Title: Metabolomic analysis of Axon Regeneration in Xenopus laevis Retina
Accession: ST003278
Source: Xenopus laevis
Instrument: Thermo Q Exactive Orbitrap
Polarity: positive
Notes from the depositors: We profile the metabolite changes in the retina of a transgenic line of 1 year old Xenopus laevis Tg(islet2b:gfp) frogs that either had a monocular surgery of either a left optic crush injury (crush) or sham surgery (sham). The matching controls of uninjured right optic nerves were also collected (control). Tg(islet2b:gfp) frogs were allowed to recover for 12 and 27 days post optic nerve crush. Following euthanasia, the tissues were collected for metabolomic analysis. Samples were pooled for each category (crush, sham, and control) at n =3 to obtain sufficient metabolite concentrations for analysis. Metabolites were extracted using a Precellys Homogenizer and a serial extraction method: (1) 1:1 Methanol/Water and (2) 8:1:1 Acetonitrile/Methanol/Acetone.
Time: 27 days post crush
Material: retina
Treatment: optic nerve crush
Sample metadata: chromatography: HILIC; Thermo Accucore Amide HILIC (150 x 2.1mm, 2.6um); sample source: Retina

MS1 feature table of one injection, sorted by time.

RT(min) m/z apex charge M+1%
1.04 614.4821 1.3e6 1 37
1.04 547.3594 1.2e6 1 33
1.04 393.2083 1.2e6 1 20
1.04 321.1302 1.2e6 - -
1.04 503.3333 1.2e6 1 30
1.04 664.4611 1.2e6 1 32
1.04 867.5234 1.2e6 1 49
1.04 268.2112 1.2e6 - -
1.04 610.3701 1.2e6 1 30
1.04 519.3280 1.2e6 - -
1.04 409.1824 1.1e6 - -
1.04 476.3053 1.1e6 1 21
1.04 118.0863 1.1e6 - -
1.04 385.2914 1.1e6 - -
1.04 228.2681 1.1e6 - -
1.04 553.3123 1.1e6 - -
1.04 563.3543 1.1e6 - -
1.04 641.3646 1.1e6 1 42
1.04 366.3204 1.1e6 1 23
1.04 537.3386 1.1e6 1 31
1.04 517.3698 1.1e6 1 29
1.04 488.3557 1.1e6 1 28
1.04 380.3360 1.1e6 - -
1.04 270.2785 1.0e6 - -
1.04 572.4352 1.0e6 1 23
1.04 164.0398 1.0e6 - -
1.04 203.1751 9.9e5 - -
1.04 591.3856 9.8e5 1 46
1.04 449.2862 9.8e5 - -
1.04 312.2889 9.7e5 - -
1.04 600.4664 9.7e5 1 27
1.04 566.3440 9.5e5 1 45
1.04 318.2783 9.4e5 1 26
1.04 685.3910 9.4e5 - -
1.04 153.1383 9.4e5 - -
1.04 475.3020 9.2e5 - -
1.04 337.1455 9.2e5 - -
1.04 326.3773 9.1e5 - -
1.04 461.2863 9.0e5 - -
1.04 296.2940 8.9e5 - -
1.04 342.1010 8.9e5 - -
1.04 527.2734 8.9e5 1 32
1.04 453.2085 8.8e5 - -
1.04 654.3962 8.7e5 1 29
1.04 116.1071 8.7e5 - -
1.04 581.3644 8.6e5 1 34
1.04 533.3439 8.6e5 - -
1.04 139.1227 8.5e5 - -
1.04 352.3048 8.5e5 - -
1.04 575.4114 8.5e5 - -
1.04 630.4770 8.5e5 1 33
1.04 242.2836 8.4e5 - -
1.04 277.1042 8.4e5 - -
1.04 437.2346 8.2e5 - -
1.04 547.3801 8.2e5 - -
1.04 125.1073 8.2e5 - -
1.04 520.3314 8.1e5 - -
1.04 533.3645 8.1e5 1 33
1.04 301.0745 8.0e5 - -
1.04 461.3474 8.0e5 - -
1.04 479.3580 7.9e5 - -
1.04 549.3387 7.9e5 - -
1.04 631.2994 7.9e5 1 39
1.04 473.2635 7.8e5 - -
1.04 459.3072 7.7e5 - -
1.04 327.0723 7.7e5 - -
1.04 675.3259 7.7e5 1 31
1.04 505.3124 7.7e5 - -
1.04 616.4614 7.6e5 1 15
1.04 95.0607 7.6e5 - -
1.04 509.2865 7.6e5 - -
1.04 357.2602 7.6e5 - -
1.04 708.4873 7.5e5 1 40
1.04 314.3045 7.4e5 - -
1.04 587.2734 7.3e5 - -
1.04 146.9801 7.3e5 - -
1.04 658.5082 7.3e5 1 28
1.04 132.0030 7.3e5 - -
1.04 561.3959 7.1e5 1 26
1.04 522.3179 7.1e5 1 36
1.04 348.3252 7.1e5 - -
1.04 155.1442 7.0e5 - -
1.04 489.3176 7.0e5 - -
1.04 483.2472 6.7e5 - -
1.04 625.3906 6.6e5 1 37
1.04 141.1384 6.5e5 - -
1.04 564.3577 6.5e5 - -
1.04 414.2142 6.5e5 - -
1.04 698.4222 6.4e5 1 36
1.04 431.2758 6.4e5 - -
1.04 571.2993 6.3e5 1 31
1.04 434.3115 6.3e5 - -
1.04 371.0913 6.3e5 - -
1.04 342.3359 6.3e5 - -
1.04 577.3701 6.2e5 - -
1.04 331.2082 6.2e5 - -
1.04 160.1329 6.2e5 - -
1.04 607.3802 6.2e5 - -
1.04 195.1224 6.1e5 - -
1.04 591.4061 6.1e5 1 7
1.04 208.1175 6.0e5 - -
1.04 212.1488 6.0e5 - -
1.04 251.1847 6.0e5 - -
1.04 729.4169 5.9e5 - -
1.04 644.4925 5.9e5 1 18
1.04 635.4116 5.9e5 - -
1.04 313.3205 5.8e5 - -
1.04 421.2314 5.7e5 - -
1.04 477.3424 5.6e5 - -
1.04 516.2942 5.5e5 - -
1.04 719.3519 5.4e5 - -
1.04 221.0738 5.4e5 - -
1.04 445.2916 5.4e5 - -
1.04 81.0452 5.4e5 - -
1.04 245.1101 5.3e5 - -
1.04 220.0898 5.3e5 - -
1.04 324.1503 5.3e5 - -
1.04 543.2472 5.3e5 - -
1.04 224.1852 5.3e5 - -
1.04 205.0741 5.2e5 - -
1.04 659.5817 5.2e5 - -
1.04 621.3961 5.1e5 - -
1.04 615.3256 5.0e5 - -
1.04 277.0822 5.0e5 - -
1.04 497.2347 5.0e5 - -
1.04 478.2918 5.0e5 - -
1.04 593.3646 5.0e5 - -
1.04 481.2607 5.0e5 - -
1.04 452.3206 4.9e5 - -
1.04 457.2760 4.8e5 - -
1.04 547.2785 4.8e5 - -
1.04 233.0780 4.8e5 - -
1.04 417.2602 4.8e5 - -
1.04 619.4373 4.8e5 - -
1.04 702.5344 4.6e5 1 41
1.04 518.3097 4.5e5 - -
1.04 608.3836 4.5e5 - -
1.04 444.3304 4.5e5 - -
1.04 355.2810 4.4e5 - -
1.04 285.3274 4.4e5 - -
1.04 366.2914 4.4e5 - -
1.04 669.4163 4.4e5 - -
1.04 674.5031 4.4e5 1 23
1.04 123.0790 4.3e5 - -
1.04 330.3147 4.3e5 - -
1.04 580.3303 4.3e5 - -
1.04 100.1123 4.2e5 - -
1.04 350.3256 4.1e5 - -
1.04 368.4241 4.1e5 - -
1.04 499.2213 4.1e5 - -
1.04 308.0270 4.1e5 - -
1.04 387.0861 4.0e5 - -
1.04 231.1267 3.9e5 - -
1.04 752.5135 3.9e5 - -
1.04 188.1642 3.9e5 - -
1.04 698.5335 3.8e5 1 12
1.04 659.3513 3.8e5 - -
1.04 415.2810 3.8e5 - -
1.04 603.3210 3.7e5 1 12
1.04 405.2601 3.7e5 - -
1.04 254.2836 3.7e5 - -
1.04 773.4426 3.7e5 - -
1.04 449.3472 3.7e5 - -
1.04 374.3407 3.5e5 - -
1.04 679.4376 3.5e5 - -
1.04 634.4507 3.5e5 1 16
1.04 465.2605 3.4e5 - -
1.04 87.0921 3.4e5 - -
1.04 91.0545 3.4e5 - -
1.04 439.2212 3.4e5 - -
1.04 540.4455 3.4e5 1 12
1.04 129.1386 3.4e5 - -
1.04 496.4194 3.4e5 - -
1.04 411.1608 3.4e5 - -
1.04 577.3907 3.3e5 - -
1.04 796.5395 3.3e5 - -
1.04 541.2607 3.3e5 - -
1.04 283.1254 3.1e5 - -
1.04 680.4784 3.1e5 - -
1.04 408.3674 3.1e5 - -
1.04 158.1537 3.1e5 - -
1.04 713.4428 3.0e5 - -
1.04 339.1515 3.0e5 - -
1.04 540.3726 3.0e5 - -
1.04 285.2895 3.0e5 - -
1.04 637.3905 3.0e5 - -
1.04 651.4065 3.0e5 - -
1.04 239.1483 3.0e5 - -
1.04 703.3775 3.0e5 - -
1.04 663.4635 3.0e5 - -
1.04 271.2739 3.0e5 - -
1.04 280.2992 2.9e5 - -
1.04 196.2056 2.9e5 - -
1.04 376.2583 2.9e5 - -
1.04 688.5188 2.9e5 1 19
1.04 422.3827 2.9e5 - -
1.04 742.4481 2.9e5 - -
1.04 621.4172 2.8e5 - -
1.04 267.1485 2.8e5 - -
1.04 281.1100 2.8e5 - -
1.04 605.4219 2.7e5 - -
1.04 527.3102 2.7e5 - -
1.04 405.0522 2.7e5 - -
1.04 389.2500 2.7e5 - -
1.04 635.4319 2.7e5 - -
1.04 501.3745 2.6e5 - -
1.04 525.2872 2.6e5 - -
1.04 495.0892 2.6e5 - -
1.04 708.5084 2.5e5 - -
1.04 215.1249 2.5e5 - -
1.04 338.2600 2.5e5 - -
1.04 466.4093 2.5e5 - -
1.04 660.4877 2.5e5 - -
1.04 452.3933 2.5e5 - -
1.04 652.4097 2.5e5 - -
1.04 258.2785 2.5e5 - -
1.04 457.3488 2.4e5 - -
1.04 763.3779 2.4e5 - -
1.04 722.5031 2.4e5 - -
1.04 202.1797 2.4e5 - -
1.04 510.4350 2.4e5 - -
1.04 182.1899 2.4e5 - -
1.04 111.0918 2.4e5 - -
1.04 123.0553 2.3e5 - -
1.04 786.4745 2.3e5 - -
1.04 400.3045 2.3e5 - -
1.04 336.3099 2.2e5 - -
1.04 496.3830 2.2e5 - -
1.04 71.0820 2.2e5 - -
1.04 485.2441 2.2e5 - -
1.04 444.3074 2.2e5 - -
1.04 772.6117 2.2e5 - -
1.04 684.5606 2.1e5 - -
1.04 205.0727 2.1e5 - -
1.04 649.4480 2.0e5 - -
1.04 524.4145 2.0e5 - -
1.04 704.5136 2.0e5 - -
1.04 391.1925 2.0e5 - -
1.04 568.4402 1.9e5 - -
1.04 584.4713 1.9e5 - -
1.04 540.4092 1.9e5 - -
1.04 590.4240 1.9e5 - -
1.04 746.5599 1.8e5 - -
1.06 240.1797 2.1e5 - -
1.06 718.5289 1.1e5 - -
1.13 421.3161 1.2e6 1 25
1.13 87.1002 1.2e6 - -
1.13 217.1041 1.2e6 - -
1.13 344.2269 1.1e6 1 19
1.13 261.1302 1.1e6 1 12
1.13 79.9902 1.1e6 - -
1.13 542.4246 1.1e6 1 30
1.13 299.1204 1.1e6 1 14
1.13 388.2529 1.1e6 1 17
1.13 438.3777 1.1e6 1 22
1.13 484.3830 1.1e6 1 24
1.13 570.4560 1.0e6 1 33
1.13 440.3569 1.0e6 1 19
1.13 459.3278 9.9e5 1 22
1.13 460.2680 9.9e5 1 30
1.13 300.2009 9.8e5 1 10
1.13 318.2913 9.8e5 1 18
1.13 532.3825 9.5e5 1 26
1.13 512.4143 9.5e5 1 36
1.13 219.0946 9.4e5 - -
1.13 443.3330 9.3e5 1 15
1.13 415.3018 9.3e5 1 24
1.13 576.4088 9.2e5 1 37
1.13 468.3882 9.1e5 1 26
1.13 487.3592 9.0e5 - -
1.13 410.3464 8.9e5 1 21
1.13 432.2794 8.6e5 1 19
1.13 620.4348 8.1e5 1 44
1.13 173.1070 7.9e5 - -
1.13 349.1823 7.9e5 1 14
1.13 394.3516 7.9e5 1 23
1.13 528.4092 7.9e5 1 26
1.13 277.1133 7.7e5 1 22
1.13 346.3094 7.3e5 1 24
1.13 256.1748 7.3e5 - -
1.13 396.3308 7.0e5 - -
1.13 398.2403 7.0e5 - -
1.13 401.2862 6.8e5 - -
1.13 429.3175 6.7e5 1 24
1.13 424.3620 6.7e5 1 24
1.13 664.4610 6.5e5 1 38
1.13 614.4820 6.5e5 1 38
1.13 473.3436 6.4e5 1 25
1.13 488.3560 6.4e5 1 26
1.13 118.1227 6.3e5 - -
1.13 445.3122 6.2e5 1 26
1.13 610.3699 6.2e5 1 31
1.13 531.3852 6.1e5 - -
1.13 476.3052 6.1e5 1 20
1.13 132.1018 6.1e5 - -
1.13 273.1664 6.0e5 - -
1.13 566.3439 5.8e5 1 36
1.13 572.4352 5.8e5 1 27
1.13 493.3121 5.7e5 1 28
1.13 228.2680 5.6e5 - -
1.13 429.3715 5.5e5 1 35
1.13 399.3069 5.4e5 - -
1.13 393.2082 5.3e5 1 18
1.13 453.1660 5.2e5 - -
1.13 503.3538 5.2e5 1 31
1.13 144.9819 5.2e5 - -
1.13 95.0607 5.2e5 - -
1.13 366.3204 5.1e5 - -
1.13 371.2757 5.1e5 - -
1.13 380.3359 5.0e5 - -
1.13 125.1073 4.9e5 - -
1.13 600.4664 4.9e5 1 32
1.13 365.1562 4.9e5 - -
1.13 867.5234 4.8e5 1 64
1.13 708.4871 4.8e5 1 40
1.13 654.3960 4.8e5 - -
1.13 327.0723 4.8e5 1 18
1.13 597.3382 4.7e5 - -
1.13 337.1453 4.7e5 - -
1.13 522.3178 4.7e5 1 26
1.13 220.0899 4.6e5 - -
1.13 268.2111 4.6e5 - -
1.13 537.3383 4.6e5 1 26
1.13 321.1301 4.6e5 - -
1.13 326.3771 4.6e5 1 22
1.13 352.3047 4.5e5 - -
1.13 519.3279 4.2e5 - -
1.13 318.2782 4.2e5 - -
1.13 118.0863 4.2e5 - -
1.13 437.1923 4.2e5 - -
1.13 203.1751 4.2e5 - -
1.13 296.2939 4.1e5 - -
1.13 399.2494 4.1e5 - -
1.13 553.3119 4.0e5 - -
1.13 385.2912 4.0e5 - -
1.13 212.1488 4.0e5 - -
1.13 547.3591 4.0e5 1 27
1.13 409.1822 3.8e5 - -
1.13 489.3384 3.8e5 1 25
1.13 139.1227 3.8e5 - -
1.13 153.1383 3.8e5 - -
1.13 123.0791 3.8e5 - -
1.13 520.3313 3.7e5 1 24
1.13 641.3643 3.7e5 1 43
1.13 698.4222 3.7e5 1 32
1.13 81.0453 3.7e5 - -
1.13 517.3695 3.7e5 - -
1.13 591.3852 3.6e5 - -
1.13 270.2784 3.6e5 - -
1.13 658.5080 3.6e5 1 34
1.13 631.2991 3.6e5 - -
1.13 503.3329 3.6e5 1 33
1.13 449.2859 3.6e5 - -
1.13 164.0398 3.5e5 - -
1.13 208.1175 3.5e5 - -
1.13 119.1180 3.5e5 - -
1.13 312.2888 3.5e5 - -
1.13 527.2731 3.5e5 - -
1.13 444.3300 3.4e5 - -
1.13 324.1503 3.3e5 - -
1.13 563.3542 3.3e5 - -
1.13 314.3044 3.3e5 - -
1.13 301.0745 3.3e5 - -
1.13 242.2836 3.3e5 - -
1.13 685.3902 3.2e5 - -
1.13 479.3577 3.2e5 - -
1.13 581.3643 3.2e5 1 32
1.13 575.4112 3.2e5 - -
1.13 277.1042 3.1e5 - -
1.13 587.2732 3.1e5 - -
1.13 547.3800 3.1e5 1 27
1.13 625.3903 3.1e5 1 42
1.13 483.2472 3.1e5 - -
1.13 348.3251 3.1e5 - -
1.13 195.1223 3.0e5 - -
1.13 478.2917 3.0e5 - -
1.13 116.1071 2.9e5 - -
1.13 160.1329 2.9e5 - -
1.13 371.0912 2.9e5 - -
1.13 437.2345 2.9e5 1 33
1.13 453.2082 2.9e5 - -
1.13 357.2600 2.8e5 - -
1.13 155.1442 2.8e5 - -
1.13 675.3253 2.8e5 - -
1.13 342.3358 2.8e5 - -
1.13 146.9800 2.8e5 - -
1.13 505.3121 2.7e5 - -
1.13 561.3956 2.7e5 - -
1.13 475.3017 2.7e5 - -
1.13 533.3436 2.7e5 - -
1.13 461.2859 2.7e5 - -
1.13 342.1006 2.6e5 - -
1.13 141.1384 2.6e5 - -
1.13 473.2634 2.5e5 - -
1.13 752.5136 2.5e5 1 41
1.13 331.2081 2.5e5 - -
1.13 571.2992 2.5e5 - -
1.13 461.3472 2.5e5 - -
1.13 549.3383 2.5e5 - -
1.13 100.1124 2.4e5 - -
